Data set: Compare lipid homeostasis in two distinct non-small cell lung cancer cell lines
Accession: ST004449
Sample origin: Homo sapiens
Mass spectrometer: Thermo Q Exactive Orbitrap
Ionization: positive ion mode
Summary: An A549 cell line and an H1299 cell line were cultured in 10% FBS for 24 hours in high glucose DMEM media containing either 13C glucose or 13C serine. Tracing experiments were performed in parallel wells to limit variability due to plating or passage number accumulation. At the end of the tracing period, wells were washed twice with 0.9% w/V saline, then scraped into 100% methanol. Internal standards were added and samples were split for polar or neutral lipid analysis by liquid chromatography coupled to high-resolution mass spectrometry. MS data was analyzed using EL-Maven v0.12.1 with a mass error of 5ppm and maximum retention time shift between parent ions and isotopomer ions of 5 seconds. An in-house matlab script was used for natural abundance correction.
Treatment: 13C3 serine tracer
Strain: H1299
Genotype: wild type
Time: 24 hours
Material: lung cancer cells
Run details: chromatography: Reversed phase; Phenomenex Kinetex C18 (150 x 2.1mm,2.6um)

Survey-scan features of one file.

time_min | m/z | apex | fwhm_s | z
15.81 | 856.7354 | 1.9e5 | 23 | -
15.82 | 623.5611 | 8.9e5 | 7 | 1
15.82 | 869.7000 | 6.4e5 | 23 | -
15.82 | 874.7602 | 3.2e5 | 10 | 1
15.82 | 674.6447 | 3.1e5 | 7 | 1
15.82 | 661.5169 | 2.9e5 | 8 | -
15.82 | 656.6339 | 2.6e5 | 6 | 1
15.82 | 892.7974 | 2.0e5 | 24 | -
15.82 | 1345.9191 | 1.9e5 | 7 | -
15.84 | 878.7809 | 2.7e5 | 25 | -
15.84 | 677.5480 | 1.9e5 | 7 | -
15.85 | 676.6616 | 3.3e5 | 7 | 1
15.85 | 900.6830 | 2.3e5 | 9 | 1
15.85 | 551.5401 | 1.8e5 | 6 | 1
15.85 | 893.8005 | 1.6e5 | 16 | -
15.86 | 655.5663 | 6.4e5 | 7 | 1
15.86 | 924.7930 | 6.0e5 | 23 | -
15.86 | 624.6291 | 3.9e5 | 6 | 1
15.86 | 877.7049 | 1.8e5 | 8 | -
15.87 | 855.7319 | 8.4e5 | 26 | -
15.87 | 589.5555 | 3.0e5 | 8 | 1
15.87 | 790.6688 | 2.4e5 | 8 | -
15.87 | 879.7844 | 1.9e5 | 24 | -
15.87 | 920.8287 | 1.8e5 | 25 | 1
15.88 | 822.6743 | 1.5e6 | 9 | 1
15.88 | 668.6554 | 5.1e5 | 7 | -
15.88 | 875.6943 | 3.8e5 | 10 | 1
15.88 | 698.6659 | 2.7e5 | 6 | -
15.88 | 632.6349 | 1.9e5 | 7 | -
15.88 | 607.5668 | 3.4e5 | 7 | 1
15.89 | 927.7420 | 2.3e5 | 24 | 1
15.90 | 874.6302 | 5.3e5 | 6 | 1
15.90 | 669.6588 | 2.7e5 | 6 | 1
15.92 | 892.6770 | 1.6e6 | 12 | 1
15.92 | 648.5930 | 4.5e5 | 6 | 1
15.92 | 754.6922 | 3.9e5 | 14 | 1
15.92 | 950.6358 | 2.2e5 | 9 | 1
15.92 | 693.6374 | 1.7e5 | 15 | -
15.93 | 654.5669 | 1.8e5 | 11 | -
15.94 | 666.6390 | 3.4e5 | 6 | -
15.95 | 652.6515 | 1.3e6 | 6 | 1
15.95 | 651.6485 | 7.8e5 | 6 | -
15.95 | 878.6651 | 6.0e5 | 7 | 1
15.95 | 816.6847 | 3.4e5 | 13 | 1
15.96 | 846.2941 | 7.9e5 | 6 | 1
15.96 | 650.6463 | 4.3e5 | 7 | -
15.96 | 646.5769 | 3.7e5 | 6 | 1
15.96 | 854.6998 | 3.6e5 | 27 | 1
15.96 | 628.5877 | 1.9e5 | 6 | 1
15.97 | 817.7154 | 5.9e5 | 8 | 1
15.97 | 880.6703 | 5.1e5 | 8 | 1
15.97 | 620.6251 | 4.6e5 | 6 | 1
15.97 | 919.6976 | 3.2e5 | 20 | -
15.97 | 649.5768 | 2.8e5 | 6 | -
15.97 | 1371.9345 | 2.4e5 | 9 | 1
15.98 | 671.5586 | 1.1e6 | 7 | 1
15.98 | 618.6184 | 1.1e6 | 6 | 1
15.98 | 636.6290 | 1.1e6 | 6 | 1
15.98 | 872.7705 | 5.9e5 | 19 | 1
15.98 | 981.8684 | 5.7e5 | 61 | -
15.99 | 672.5925 | 7.6e5 | 6 | 1
15.99 | 692.6341 | 2.8e5 | 20 | -
15.99 | 658.6082 | 2.7e5 | 7 | 1
15.99 | 1393.9154 | 1.7e5 | 9 | -
16.00 | 679.5638 | 6.1e5 | 7 | 1
16.01 | 716.6189 | 1.4e6 | 14 | 1
16.01 | 944.7112 | 1.3e6 | 8 | 1
16.01 | 904.7160 | 2.8e5 | 10 | 1
16.01 | 699.5936 | 2.3e5 | 15 | 1
16.02 | 918.6946 | 5.4e5 | 15 | -
16.02 | 639.5713 | 3.1e5 | 6 | 1
16.02 | 860.8643 | 2.5e5 | 12 | -
16.02 | 548.5401 | 4.0e5 | 6 | 1
16.02 | 770.6772 | 2.6e5 | 274 | -
16.02 | 851.8340 | 2.4e5 | 13 | 1
16.02 | 743.6536 | 2.0e5 | 14 | -
16.02 | 537.5354 | 1.9e5 | 229 | -
16.03 | 829.7166 | 7.6e5 | 8 | 1
16.03 | 843.8084 | 2.8e5 | 14 | -
16.03 | 721.5738 | 2.4e5 | 10 | 1
16.03 | 844.8117 | 2.4e5 | 13 | -
16.03 | 854.8436 | 1.7e5 | 13 | -
16.04 | 569.5505 | 3.0e5 | 7 | 1
16.04 | 718.6254 | 1.7e5 | 12 | -
16.05 | 551.5400 | 3.6e5 | 6 | -
16.05 | 662.6447 | 3.6e5 | 6 | 1
16.05 | 742.6500 | 3.2e5 | 15 | -
16.05 | 861.8676 | 2.8e5 | 12 | 1
16.05 | 858.8576 | 2.7e5 | 11 | -
16.05 | 856.8508 | 2.6e5 | 9 | -
16.05 | 646.6409 | 2.5e5 | 6 | 1
16.05 | 685.6345 | 2.2e5 | 237 | 1
16.05 | 624.5927 | 2.1e5 | 8 | 1
16.05 | 1350.3740 | 1.6e5 | 10 | 1
16.05 | 835.7810 | 1.6e5 | 16 | -
16.06 | 660.6143 | 1.5e6 | 278 | -
16.06 | 894.6959 | 1.4e6 | 8 | 1
16.06 | 946.7267 | 1.0e6 | 15 | 1
16.06 | 898.7864 | 9.0e5 | 37 | 1
16.06 | 845.8150 | 3.6e5 | 13 | 1
16.06 | 859.8611 | 3.3e5 | 12 | -
16.06 | 849.8265 | 3.2e5 | 9 | 1
16.06 | 857.8541 | 2.8e5 | 12 | -
16.06 | 1352.3739 | 2.8e5 | 10 | 1
16.06 | 644.6343 | 2.7e5 | 6 | -
16.06 | 855.8476 | 2.5e5 | 10 | -
16.06 | 645.6376 | 2.1e5 | 6 | -
16.07 | 841.8017 | 1.8e5 | 15 | -
16.08 | 842.8048 | 2.1e5 | 14 | -
16.08 | 916.6775 | 1.7e5 | 8 | 1
16.09 | 842.7018 | 1.6e5 | 10 | 1
16.10 | 980.8650 | 7.8e5 | 59 | -
16.10 | 769.6744 | 4.5e5 | 280 | -
16.10 | 1212.8951 | 4.3e5 | 287 | -
16.10 | 816.6490 | 1.9e5 | 9 | -
16.10 | 833.7747 | 1.8e5 | 15 | -
16.10 | 817.6528 | 1.6e5 | 12 | -
16.10 | 818.6550 | 1.6e5 | 9 | -
16.10 | 652.6243 | 1.5e5 | 6 | 1
16.11 | 922.7178 | 8.0e5 | 9 | -
16.11 | 868.7909 | 7.0e5 | 13 | 1
16.11 | 942.6929 | 5.2e5 | 9 | -
16.11 | 786.6377 | 4.2e5 | 10 | 1
16.11 | 952.8180 | 2.5e5 | 29 | -
16.11 | 1000.8031 | 2.3e5 | 15 | -
16.14 | 549.5606 | 1.6e5 | 13 | -
16.15 | 943.6962 | 2.9e5 | 10 | -
16.15 | 683.5977 | 2.7e5 | 7 | 1
16.16 | 593.5506 | 2.1e5 | 6 | 1
16.16 | 972.7713 | 1.6e5 | 12 | 1
16.17 | 720.6868 | 2.9e5 | 6 | 1
16.18 | 595.5665 | 1.7e5 | 7 | 1
16.19 | 674.6084 | 1.4e6 | 7 | 1
16.19 | 573.4878 | 2.4e5 | 7 | 1
16.19 | 953.8214 | 1.7e5 | 26 | -
16.20 | 742.6349 | 4.3e5 | 8 | 1
16.20 | 1398.9531 | 2.4e5 | 8 | 1
16.22 | 1397.9503 | 2.8e5 | 8 | -
16.22 | 692.6190 | 2.3e5 | 17 | 1
16.22 | 1419.9316 | 1.6e5 | 8 | 1
16.23 | 840.7293 | 1.2e6 | 6 | 1
16.23 | 858.6951 | 5.8e5 | 15 | 1
16.23 | 862.7110 | 5.6e5 | 6 | 1
16.23 | 822.7192 | 4.1e5 | 6 | 1
16.23 | 812.6538 | 2.2e5 | 8 | 1
16.23 | 815.7503 | 1.6e5 | 11 | 1
16.25 | 996.7429 | 3.2e5 | 9 | 1
16.25 | 654.6034 | 2.8e5 | 10 | 1
16.25 | 643.5878 | 2.1e5 | 159 | -
16.26 | 540.5036 | 4.4e5 | 12 | -
16.26 | 880.7158 | 3.4e5 | 12 | 1
16.29 | 828.6849 | 4.9e5 | 12 | 1
16.29 | 806.6687 | 3.9e5 | 10 | 1
16.29 | 784.7339 | 1.2e6 | 12 | -
16.29 | 972.7426 | 8.2e5 | 10 | 1
16.29 | 648.6291 | 7.5e5 | 8 | 1
16.29 | 621.6294 | 3.6e5 | 6 | 1
16.29 | 619.5660 | 1.9e5 | 10 | 1
16.29 | 541.5070 | 1.7e5 | 11 | -
16.30 | 980.2791 | 1.3e6 | 6 | 1
16.33 | 927.8063 | 2.7e5 | 19 | -
16.33 | 638.6447 | 1.6e5 | 8 | 1
16.34 | 712.6818 | 4.2e5 | 7 | 1
16.34 | 826.6663 | 2.3e5 | 8 | -
16.34 | 700.6243 | 1.8e5 | 7 | 1
16.34 | 1347.9345 | 1.7e5 | 8 | 1
16.35 | 897.7593 | 5.1e5 | 13 | -
16.37 | 885.7138 | 6.0e5 | 10 | 1
16.37 | 926.8031 | 4.3e5 | 19 | -
16.37 | 682.6708 | 2.5e5 | 8 | 1
16.38 | 898.7641 | 2.5e5 | 12 | -
16.40 | 884.7105 | 1.1e6 | 11 | -
16.40 | 896.7551 | 6.8e5 | 12 | -
16.40 | 852.6822 | 4.6e5 | 11 | 1
16.41 | 832.7064 | 6.2e5 | 12 | -
16.44 | 836.7705 | 9.7e5 | 24 | 1
16.44 | 948.9185 | 2.5e5 | 47 | -
16.44 | 633.5824 | 2.1e5 | 6 | -
16.45 | 1423.9652 | 2.3e5 | 9 | 1
16.45 | 1096.8909 | 1.8e5 | 247 | -
16.47 | 810.7551 | 1.5e6 | 17 | 1
16.47 | 673.6298 | 1.5e6 | 6 | -
16.47 | 744.5926 | 2.2e5 | 7 | 1
16.47 | 680.6189 | 1.6e5 | 7 | 1
16.48 | 624.5709 | 5.1e5 | 12 | -
16.48 | 936.8781 | 3.1e5 | 47 | -
16.48 | 940.8917 | 2.3e5 | 38 | -
16.48 | 1375.9566 | 2.1e5 | 11 | -
16.48 | 942.8993 | 1.9e5 | 34 | -
16.49 | 547.4721 | 3.8e5 | 9 | -
16.49 | 619.6153 | 3.3e5 | 12 | 1
16.49 | 951.9286 | 2.5e5 | 46 | -
16.50 | 944.9049 | 2.6e5 | 45 | -
16.50 | 1391.9801 | 1.9e5 | 12 | -
16.50 | 812.7618 | 2.8e5 | 18 | -
16.52 | 922.7267 | 1.1e6 | 11 | -
16.52 | 1395.9320 | 4.2e5 | 10 | 1
16.52 | 625.5749 | 3.1e5 | 19 | -
16.52 | 1390.9763 | 2.3e5 | 10 | -
16.52 | 952.9317 | 1.6e5 | 44 | -
